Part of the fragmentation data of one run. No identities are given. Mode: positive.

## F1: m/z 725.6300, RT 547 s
+ (0-5%): 542.5015	195.0349	109.1046
++ (5-20%): 666.4733	59.0630
+++ (20-100%): 725.6348

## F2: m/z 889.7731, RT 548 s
+ (0-5%): 602.5228	572.4742
++ (5-20%): 831.6957	600.5081	598.4921	576.5074
+++ (20-100%): 889.7656	854.7307

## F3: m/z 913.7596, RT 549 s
++ (5-20%): 896.7576	896.7308	878.7483	878.7108	855.7193	855.6926	616.5341	616.4985	614.4932	600.4969	598.4966	576.5023	195.0345
+++ (20-100%): 913.7620

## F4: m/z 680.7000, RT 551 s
++ (5-20%): 662.6736	645.5500	439.2071	59.0627
+++ (20-100%): 680.6978	663.4474	607.3891	551.3255	495.2626	369.3505

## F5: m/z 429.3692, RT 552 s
+ (0-5%): 289.2234	233.2175	219.1281	191.1025	95.0852
++ (5-20%): 383.3530	383.3350	371.0568	205.1221	195.0375	175.1170	116.9638
+++ (20-100%): 429.3739	165.0918

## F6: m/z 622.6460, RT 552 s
+ (0-5%): 605.6266	605.5784	557.2864	286.3155	254.2884
++ (5-20%): 354.3697	268.2980
+++ (20-100%): 622.6453	604.6324

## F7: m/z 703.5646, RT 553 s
+ (0-5%): 686.5428	586.4780	585.4634	575.4396	551.4761	445.1009	335.2121	317.2149
++ (5-20%): 686.5775	685.5497	615.4668	563.4496	184.0738
+++ (20-100%): 703.5652

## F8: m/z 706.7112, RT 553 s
++ (5-20%): 706.7062	367.3377	303.2330
+++ (20-100%): 671.5747	369.3502

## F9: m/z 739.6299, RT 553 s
+ (0-5%): 737.3146	722.6504	721.6434	721.6151	704.4887	680.6063	578.4940	575.5073	59.0879
++ (5-20%): 59.0635
+++ (20-100%): 739.6397

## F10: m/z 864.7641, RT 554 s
++ (5-20%): 847.7151	829.6962	806.5579	591.4796	577.5339	577.5136	573.4780	566.4876	565.4626	549.4837	547.4719
+++ (20-100%): 864.7583	829.7266	575.5031

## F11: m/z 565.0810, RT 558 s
++ (5-20%): 565.0809	329.0045	310.9950
+++ (20-100%): 371.0527	195.0370

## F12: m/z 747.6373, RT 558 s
+++ (20-100%): 640.6209	195.0330	184.0713	90.0514	88.0795	59.0617

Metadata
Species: Homo sapiens
Sample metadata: clinical group: no significant arthralgia, stayed on therapy; time: baseline; material: serum; treatment: before aromatase inhibitor therapy; method: positive mode
Dataset: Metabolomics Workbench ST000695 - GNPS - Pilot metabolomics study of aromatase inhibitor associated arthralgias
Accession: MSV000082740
